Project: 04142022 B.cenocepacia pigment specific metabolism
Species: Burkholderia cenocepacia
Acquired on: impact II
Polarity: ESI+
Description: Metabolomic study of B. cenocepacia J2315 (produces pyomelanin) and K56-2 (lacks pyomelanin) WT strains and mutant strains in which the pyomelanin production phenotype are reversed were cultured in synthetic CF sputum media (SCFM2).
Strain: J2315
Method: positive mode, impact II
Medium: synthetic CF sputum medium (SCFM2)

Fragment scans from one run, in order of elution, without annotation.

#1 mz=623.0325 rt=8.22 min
peak_mz, Intensity
331.9542, 243
393.9707, 343
413.9772, 255
415.9717, 235
455.9880, 313
475.9946, 336
477.9896, 476
540.0067, 829
558.0208, 272
623.0318, 1000

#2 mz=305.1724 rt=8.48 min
peak_mz, Intensity
305.1725, 1000

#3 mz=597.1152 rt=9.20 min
peak_mz, Intensity
76.0749, 1000
168.0117, 414
186.0226, 277
308.0161, 318
326.0273, 387
366.0583, 276
559.5805, 321
588.1080, 306
588.6113, 251
597.1126, 502

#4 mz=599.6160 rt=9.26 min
peak_mz, Intensity
76.0749, 1000
168.0120, 484
186.0227, 257
308.0166, 272
326.0271, 394
559.5820, 213
560.0827, 340
560.5798, 263
597.6141, 313
598.1149, 325

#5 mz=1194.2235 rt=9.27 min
peak_mz, Intensity
1086.1255, 115
1087.1329, 49
1118.1550, 69
1119.1515, 53
1143.1846, 80
1161.1904, 200
1162.1945, 105
1163.1954, 95
1175.2051, 61
1194.2211, 1000

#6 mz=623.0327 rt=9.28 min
peak_mz, Intensity
331.9553, 154
393.9712, 213
413.9785, 132
415.9716, 130
475.9942, 181
477.9904, 220
540.0078, 391
558.0164, 183
621.4189, 1000
623.0317, 491

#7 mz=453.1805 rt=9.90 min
peak_mz, Intensity
195.0633, 156
281.1006, 205
282.1025, 26
367.1366, 38
381.2384, 50
453.1781, 1000

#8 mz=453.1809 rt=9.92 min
peak_mz, Intensity
135.0800, 27
195.0626, 137
281.1010, 168
282.1041, 29
367.1384, 46
453.1810, 1000

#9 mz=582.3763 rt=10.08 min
peak_mz, Intensity
86.0959, 67
128.1069, 101
131.1181, 86
145.1333, 1000
146.1369, 84
214.1554, 162
582.3739, 184

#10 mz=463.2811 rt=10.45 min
peak_mz, Intensity
147.0759, 126
351.2258, 292
377.2413, 162
395.2528, 1000
463.2802, 660

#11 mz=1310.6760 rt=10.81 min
peak_mz, Intensity
1309.6710, 1000
1310.6742, 802

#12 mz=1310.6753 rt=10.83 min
peak_mz, Intensity
1309.6703, 1000
1310.6715, 826

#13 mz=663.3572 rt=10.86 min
peak_mz, Intensity
663.3551, 1000
663.4282, 124

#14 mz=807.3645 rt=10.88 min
peak_mz, Intensity
69.0324, 498
83.0488, 200
155.0703, 1000
169.0865, 131
173.0818, 127
241.1077, 137
259.1176, 174
345.1544, 143
359.1689, 124
431.1929, 126

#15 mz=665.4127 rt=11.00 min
peak_mz, Intensity
128.1067, 72
139.0502, 55
145.1338, 1000
146.1367, 51
214.1556, 466
215.1591, 65
663.4266, 81
665.4099, 178

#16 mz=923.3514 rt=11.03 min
peak_mz, Intensity
217.0457, 72
303.0824, 254
321.0925, 157
389.1195, 328
407.1301, 187
475.1555, 208
493.1668, 141
561.1941, 97
579.2016, 147
923.3488, 1000

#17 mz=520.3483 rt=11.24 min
peak_mz, Intensity
84.0441, 173
98.0600, 64
126.0546, 434
138.0551, 941
144.0659, 289
168.0658, 214
186.0764, 264
195.0040, 251
204.0870, 1000
205.0901, 96

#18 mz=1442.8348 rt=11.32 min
peak_mz, Intensity
1195.7047, 41
1196.7035, 24
1382.7804, 34
1442.8312, 1000

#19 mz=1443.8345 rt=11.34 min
peak_mz, Intensity
1195.6952, 32
1381.7731, 49
1443.8337, 1000

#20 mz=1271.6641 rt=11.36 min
peak_mz, Intensity
1270.6580, 1000
1271.6616, 773

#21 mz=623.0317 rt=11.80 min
peak_mz, Intensity
289.9436, 148
331.9549, 276
393.9717, 377
413.9772, 193
455.9882, 232
475.9947, 419
477.9900, 413
540.0061, 888
558.0186, 220
623.0332, 1000

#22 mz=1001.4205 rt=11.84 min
peak_mz, Intensity
281.0998, 28
367.1381, 43
381.1534, 32
453.1734, 23
467.1897, 44
553.2277, 47
639.2660, 29
725.2958, 25
811.3377, 23
1001.4177, 1000

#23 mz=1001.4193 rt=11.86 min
peak_mz, Intensity
281.0994, 35
367.1362, 45
381.1517, 36
453.1738, 32
467.1899, 43
553.2258, 39
557.2189, 23
639.2667, 35
725.2986, 23
1001.4175, 1000

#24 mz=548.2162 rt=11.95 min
peak_mz, Intensity
195.0633, 139
213.0741, 47
281.1008, 315
282.1036, 64
299.1093, 67
367.1378, 195
453.1732, 137
546.2065, 70
548.2149, 1000

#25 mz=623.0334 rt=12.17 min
peak_mz, Intensity
331.9536, 309
351.9603, 238
393.9724, 520
413.9760, 277
455.9879, 237
475.9932, 300
477.9900, 453
540.0062, 820
558.0176, 352
623.0309, 1000

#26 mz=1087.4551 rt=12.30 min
peak_mz, Intensity
367.1392, 13
471.1843, 12
553.2260, 20
557.2252, 12
639.2579, 16
657.2691, 12
725.3021, 12
1087.4543, 1000

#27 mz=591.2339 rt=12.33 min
peak_mz, Intensity
195.0629, 84
213.0738, 45
281.1006, 214
299.1121, 70
367.1360, 171
453.1733, 59
539.2113, 62
589.2284, 64
589.3099, 47
591.2323, 1000

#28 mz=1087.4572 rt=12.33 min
peak_mz, Intensity
453.1709, 25
1087.4546, 1000

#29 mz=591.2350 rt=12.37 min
peak_mz, Intensity
195.0628, 105
213.0740, 42
281.0989, 279
299.1115, 66
367.1362, 185
385.1463, 55
453.1720, 99
539.2097, 61
589.3145, 46
591.2324, 1000

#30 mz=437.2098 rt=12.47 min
peak_mz, Intensity
195.0136, 217
204.9812, 140
235.0638, 137
261.0446, 298
279.0546, 212
279.1067, 143
297.0652, 301
298.1328, 269
307.1379, 557
437.2083, 1000

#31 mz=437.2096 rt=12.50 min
peak_mz, Intensity
195.0129, 325
204.9810, 242
222.9914, 197
235.0646, 236
261.0436, 416
279.0545, 394
297.0643, 372
298.1322, 281
307.1383, 624
437.2081, 1000

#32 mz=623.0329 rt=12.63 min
peak_mz, Intensity
301.1394, 103
345.2406, 843
346.2463, 194
477.9890, 114
540.0054, 427
623.0344, 1000

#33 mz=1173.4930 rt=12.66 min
peak_mz, Intensity
1173.4912, 1000

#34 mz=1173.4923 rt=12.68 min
peak_mz, Intensity
1173.4899, 1000

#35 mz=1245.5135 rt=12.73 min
peak_mz, Intensity
1245.5110, 1000

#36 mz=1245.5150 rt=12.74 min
peak_mz, Intensity
625.2471, 9
1245.5122, 1000

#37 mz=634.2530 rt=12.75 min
peak_mz, Intensity
195.0626, 66
213.0745, 44
281.1001, 154
299.1096, 39
367.1376, 120
385.1487, 39
453.1775, 59
631.7460, 62
632.2461, 63
634.2517, 1000

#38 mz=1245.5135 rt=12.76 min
peak_mz, Intensity
711.2889, 9
1245.5101, 1000

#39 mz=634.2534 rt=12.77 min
peak_mz, Intensity
195.0625, 74
213.0727, 59
281.0995, 173
299.1092, 47
367.1355, 120
453.1726, 69
539.2091, 60
631.7441, 94
634.2502, 1000

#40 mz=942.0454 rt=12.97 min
peak_mz, Intensity
159.0918, 232
231.1128, 185
248.1401, 333
256.1301, 469
369.2137, 482
440.2510, 572
539.3195, 227
911.0168, 175
911.5158, 173
942.0435, 1000

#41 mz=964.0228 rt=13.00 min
peak_mz, Intensity
960.5140, 141
961.0156, 296
961.5164, 194
962.0208, 101
962.5176, 49
964.0230, 1000

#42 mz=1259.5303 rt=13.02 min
peak_mz, Intensity
1259.5259, 1000

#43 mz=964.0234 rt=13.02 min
peak_mz, Intensity
960.5174, 138
961.0139, 277
961.5173, 244
962.0164, 132
962.5225, 54
964.0243, 1000

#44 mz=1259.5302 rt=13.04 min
peak_mz, Intensity
1259.5283, 1000

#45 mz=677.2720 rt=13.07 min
peak_mz, Intensity
195.0632, 92
281.0995, 247
299.1108, 79
367.1377, 141
385.1465, 71
453.1748, 98
625.2435, 58
674.7626, 78
675.2645, 52
677.2686, 1000

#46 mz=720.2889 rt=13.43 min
peak_mz, Intensity
195.0627, 52
281.0994, 139
299.1093, 56
367.1385, 135
385.1478, 59
453.1737, 106
539.2094, 66
625.2449, 58
720.2883, 1000

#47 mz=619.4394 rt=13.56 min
peak_mz, Intensity
301.1407, 415
302.1436, 96
339.2505, 51
540.0060, 88
619.4385, 1000

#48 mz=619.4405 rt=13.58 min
peak_mz, Intensity
301.1406, 497
302.1443, 114
339.2523, 88
540.0062, 70
619.4376, 1000

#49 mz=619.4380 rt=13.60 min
peak_mz, Intensity
301.1411, 394
302.1457, 98
339.2517, 66
475.9925, 32
540.0054, 52
619.4379, 1000

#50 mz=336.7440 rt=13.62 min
peak_mz, Intensity
112.0275, 447
131.0017, 814
149.0130, 498
155.1562, 396
224.1351, 445
224.1887, 428
280.2508, 994
281.1787, 352
317.2014, 503
336.7426, 1000

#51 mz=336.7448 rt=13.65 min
peak_mz, Intensity
112.0278, 364
131.0009, 622
224.1890, 374
280.2516, 1000
336.7447, 616

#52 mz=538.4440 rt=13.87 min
peak_mz, Intensity
351.3230, 315
352.3285, 69
377.3383, 483
378.3430, 86
417.3716, 353
418.3729, 96
473.4348, 50
491.4432, 121
538.4431, 1000

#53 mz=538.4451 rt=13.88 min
peak_mz, Intensity
83.0849, 38
351.3236, 349
352.3266, 68
377.3400, 451
378.3420, 97
417.3708, 364
418.3758, 85
473.4341, 62
491.4445, 162
538.4443, 1000

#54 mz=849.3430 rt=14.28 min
peak_mz, Intensity
849.3408, 1000
849.8427, 761

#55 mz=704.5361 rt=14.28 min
peak_mz, Intensity
362.2575, 118
362.7592, 48
365.2660, 1000
366.2695, 181
533.3955, 129
533.8958, 76

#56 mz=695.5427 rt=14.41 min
peak_mz, Intensity
353.2657, 206
365.2659, 1000
366.2697, 202

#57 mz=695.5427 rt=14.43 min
peak_mz, Intensity
353.2659, 209
365.2656, 1000
366.2693, 211

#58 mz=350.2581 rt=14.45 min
peak_mz, Intensity
112.0274, 709
121.0323, 239
131.0019, 622
231.1440, 597
350.2573, 1000

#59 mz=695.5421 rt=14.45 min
peak_mz, Intensity
353.2664, 195
365.2664, 1000
366.2703, 203

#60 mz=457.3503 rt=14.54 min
peak_mz, Intensity
130.0661, 72
144.0805, 139
168.0807, 94
182.0976, 44
382.3458, 51
438.3372, 167
439.3400, 95
455.3625, 129
457.3495, 1000

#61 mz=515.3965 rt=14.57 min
peak_mz, Intensity
112.0276, 364
131.0013, 139
223.0488, 226
231.1431, 486
295.1951, 187
313.2052, 132
350.2580, 1000
350.7599, 421
387.2414, 185
515.3951, 497

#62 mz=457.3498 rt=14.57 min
peak_mz, Intensity
130.0650, 46
144.0803, 127
168.0811, 113
382.3451, 63
438.3375, 162
439.3396, 86
455.3625, 108
457.3499, 1000

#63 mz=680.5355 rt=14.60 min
peak_mz, Intensity
350.2586, 201
350.7605, 87
353.2663, 1000
354.2697, 209
515.3956, 107
515.8974, 68

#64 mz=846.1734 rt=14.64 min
peak_mz, Intensity
350.2578, 1000
350.7595, 396
351.2611, 99
515.3957, 466
515.8975, 307
516.3988, 119

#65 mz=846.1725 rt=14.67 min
peak_mz, Intensity
350.2586, 1000
350.7607, 471
351.2617, 126
515.3961, 617
515.8972, 407
516.3992, 121

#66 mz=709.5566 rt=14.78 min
peak_mz, Intensity
353.2664, 1000
354.2699, 192
379.2823, 752
380.2848, 158

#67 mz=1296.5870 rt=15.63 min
peak_mz, Intensity
659.2872, 1000
660.2900, 335
661.2928, 71
977.4352, 183
977.9377, 205
978.4381, 123
978.9413, 45
1296.5874, 493

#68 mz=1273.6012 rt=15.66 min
peak_mz, Intensity
581.2430, 441
582.2463, 120
637.3047, 1000
638.3088, 324
639.3131, 58
1273.6023, 662

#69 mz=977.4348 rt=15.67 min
peak_mz, Intensity
659.2863, 1000
660.2906, 386
661.2950, 62
977.4347, 811

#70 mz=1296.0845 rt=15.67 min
peak_mz, Intensity
659.2869, 1000
660.2900, 355
661.2935, 78
977.4338, 122
977.9370, 134
978.4370, 79
1296.0839, 251

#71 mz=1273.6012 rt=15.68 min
peak_mz, Intensity
581.2424, 140
637.3046, 1000
638.3080, 332
639.3125, 65
1273.6025, 544

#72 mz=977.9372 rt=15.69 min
peak_mz, Intensity
659.2869, 1000
660.2914, 359
661.2939, 73
977.9372, 835

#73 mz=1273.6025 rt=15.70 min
peak_mz, Intensity
581.2427, 138
582.2463, 43
637.3049, 1000
638.3082, 344
639.3115, 66
1273.6006, 588

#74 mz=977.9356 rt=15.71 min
peak_mz, Intensity
659.2863, 1000
660.2894, 345
661.2911, 72
977.9355, 775

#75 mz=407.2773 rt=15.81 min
peak_mz, Intensity
81.0172, 25
94.0251, 17
221.1743, 40
250.1776, 65
295.2614, 71
351.3231, 136
352.3280, 28
407.2759, 1000

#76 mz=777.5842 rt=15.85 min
peak_mz, Intensity
250.1769, 43
393.2970, 391
394.3012, 99
407.2766, 1000
408.2801, 236
409.2872, 44

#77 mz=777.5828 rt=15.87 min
peak_mz, Intensity
393.2974, 380
394.2999, 68
407.2771, 1000
408.2809, 245
409.2920, 44

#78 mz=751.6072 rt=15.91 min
peak_mz, Intensity
381.2981, 181
393.2977, 1000
394.3007, 232

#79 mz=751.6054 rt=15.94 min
peak_mz, Intensity
381.2982, 192
382.3016, 41
393.2980, 1000
394.3017, 236

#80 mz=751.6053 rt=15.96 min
peak_mz, Intensity
381.2980, 180
393.2976, 1000
394.3008, 208

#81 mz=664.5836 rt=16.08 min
peak_mz, Intensity
306.2776, 103
381.2976, 1000
382.3021, 240

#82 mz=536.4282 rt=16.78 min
peak_mz, Intensity
277.2129, 134
291.2280, 95
319.2615, 81
324.2256, 89
347.2913, 120
415.3520, 102
419.3473, 133
489.4265, 430
490.4301, 107
536.4273, 1000

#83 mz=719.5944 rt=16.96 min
peak_mz, Intensity
319.2611, 52
423.3236, 1000
424.3275, 246
425.3305, 51
441.3333, 184
442.3393, 43
717.4787, 70

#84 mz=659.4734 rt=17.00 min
peak_mz, Intensity
341.2436, 105
659.4692, 1000

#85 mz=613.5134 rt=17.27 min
peak_mz, Intensity
329.2434, 1000
330.2467, 199

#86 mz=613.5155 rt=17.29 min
peak_mz, Intensity
329.2433, 1000
330.2470, 196

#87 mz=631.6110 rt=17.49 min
peak_mz, Intensity
320.2927, 245
321.2962, 44
334.3087, 1000
335.3128, 194

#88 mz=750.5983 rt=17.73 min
peak_mz, Intensity
301.1412, 130
413.2660, 1000
414.2694, 240

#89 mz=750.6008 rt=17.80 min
peak_mz, Intensity
301.1411, 116
413.2665, 1000
414.2693, 236

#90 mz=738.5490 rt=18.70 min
peak_mz, Intensity
736.9888, 35
738.5466, 1000

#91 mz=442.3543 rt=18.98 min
peak_mz, Intensity
91.0536, 1000
92.0574, 66
350.2925, 101
442.3535, 414

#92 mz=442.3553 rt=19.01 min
peak_mz, Intensity
91.0536, 1000
92.0567, 53
350.2920, 92
442.3536, 406

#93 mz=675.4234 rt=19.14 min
peak_mz, Intensity
200.9529, 49
675.4225, 1000

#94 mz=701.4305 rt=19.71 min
peak_mz, Intensity
226.9488, 38
701.4282, 1000

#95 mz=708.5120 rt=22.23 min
peak_mz, Intensity
439.2048, 273
495.2663, 1000
496.2674, 327
551.3289, 529
552.3312, 214
607.3885, 175
663.4518, 684
664.4559, 281
706.4819, 199
708.5097, 1000

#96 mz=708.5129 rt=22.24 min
peak_mz, Intensity
439.2041, 257
495.2662, 1000
496.2697, 275
551.3293, 431
552.3354, 150
607.3903, 153
663.4517, 618
664.4550, 270
706.4791, 123
708.5097, 902

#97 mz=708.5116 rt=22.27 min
peak_mz, Intensity
439.2039, 273
495.2664, 1000
496.2693, 291
551.3283, 466
552.3321, 151
607.3913, 135
663.4513, 673
664.4560, 275
706.4807, 105
708.5095, 890

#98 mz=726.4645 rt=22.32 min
peak_mz, Intensity
685.4332, 1000
686.4372, 453
687.4384, 107

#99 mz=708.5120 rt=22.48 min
peak_mz, Intensity
439.2041, 266
440.2087, 63
495.2660, 1000
496.2697, 353
551.3284, 473
552.3315, 176
607.3918, 141
663.4529, 650
664.4577, 259
708.5093, 951

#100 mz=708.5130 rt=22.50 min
peak_mz, Intensity
439.2039, 244
440.2068, 61
495.2656, 1000
496.2693, 334
551.3285, 501
552.3318, 187
607.3901, 166
663.4521, 720
664.4547, 322
708.5087, 951

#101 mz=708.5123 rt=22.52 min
peak_mz, Intensity
439.2036, 244
495.2669, 1000
496.2705, 302
551.3290, 490
552.3331, 175
607.3918, 137
663.4543, 652
664.4583, 252
665.4631, 62
708.5121, 893

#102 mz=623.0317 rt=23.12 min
peak_mz, Intensity
289.9429, 190
331.9540, 212
393.9705, 273
413.9797, 218
455.9858, 208
475.9933, 227
477.9895, 364
540.0052, 633
558.0161, 373
623.0307, 1000

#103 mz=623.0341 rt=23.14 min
peak_mz, Intensity
331.9538, 326
393.9716, 480
413.9751, 282
415.9723, 197
455.9875, 279
475.9933, 372
477.9897, 442
540.0073, 738
558.0164, 248
623.0314, 1000

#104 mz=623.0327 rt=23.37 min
peak_mz, Intensity
331.9533, 275
393.9719, 322
413.9788, 251
415.9727, 175
455.9880, 281
475.9928, 292
477.9880, 369
540.0068, 757
558.0167, 257
623.0309, 1000

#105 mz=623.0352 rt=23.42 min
peak_mz, Intensity
331.9536, 257
351.9620, 226
393.9705, 410
415.9734, 215
455.9900, 228
475.9920, 297
477.9899, 424
540.0067, 667
558.0198, 188
623.0310, 1000

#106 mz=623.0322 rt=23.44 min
peak_mz, Intensity
351.9607, 241
393.9702, 448
413.9794, 216
415.9749, 224
455.9888, 318
475.9936, 269
477.9890, 469
540.0067, 869
558.0179, 235
623.0316, 1000

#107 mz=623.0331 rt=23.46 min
peak_mz, Intensity
331.9545, 290
393.9717, 386
413.9783, 256
415.9731, 214
455.9893, 218
475.9923, 309
477.9919, 395
540.0077, 727
558.0164, 254
623.0321, 1000

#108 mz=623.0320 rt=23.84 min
peak_mz, Intensity
331.9547, 277
393.9705, 452
413.9769, 212
415.9734, 248
455.9868, 226
475.9951, 293
477.9902, 421
540.0071, 698
558.0181, 311
623.0308, 1000

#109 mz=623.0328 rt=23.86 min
peak_mz, Intensity
331.9539, 271
393.9715, 322
413.9772, 258
415.9726, 179
455.9879, 212
475.9937, 277
477.9902, 410
540.0061, 716
558.0179, 249
623.0315, 1000

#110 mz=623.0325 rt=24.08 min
peak_mz, Intensity
331.9539, 336
351.9609, 203
393.9703, 297
415.9757, 224
455.9873, 285
475.9942, 218
477.9912, 356
540.0071, 679
558.0213, 263
623.0323, 1000

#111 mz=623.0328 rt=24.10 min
peak_mz, Intensity
289.9442, 201
331.9547, 408
393.9724, 423
413.9777, 269
455.9885, 276
475.9933, 311
477.9903, 346
540.0070, 817
558.0178, 364
623.0313, 1000

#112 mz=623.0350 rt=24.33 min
peak_mz, Intensity
125.9913, 195
331.9549, 198
351.9618, 188
393.9719, 393
413.9754, 205
475.9928, 306
477.9901, 444
540.0060, 870
558.0189, 339
623.0319, 1000

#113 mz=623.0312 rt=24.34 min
peak_mz, Intensity
331.9547, 300
393.9706, 388
413.9784, 224
415.9745, 223
455.9869, 229
475.9927, 308
477.9893, 384
540.0074, 694
558.0194, 289
623.0315, 1000

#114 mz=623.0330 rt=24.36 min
peak_mz, Intensity
125.9914, 197
331.9554, 276
393.9713, 457
413.9788, 298
455.9899, 325
475.9937, 357
477.9910, 465
540.0073, 967
558.0197, 369
623.0319, 1000

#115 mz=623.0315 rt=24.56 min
peak_mz, Intensity
393.9715, 379
455.9874, 362
475.9938, 320
477.9875, 477
540.0063, 828
623.0317, 1000

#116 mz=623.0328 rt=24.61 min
peak_mz, Intensity
125.9914, 254
331.9569, 353
393.9724, 559
413.9777, 246
455.9897, 306
475.9918, 351
477.9906, 489
540.0087, 861
558.0198, 296
623.0339, 1000

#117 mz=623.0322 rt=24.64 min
peak_mz, Intensity
125.9910, 156
331.9550, 251
393.9719, 430
455.9872, 325
475.9931, 312
477.9892, 283
540.0066, 667
558.0169, 311
623.0322, 1000
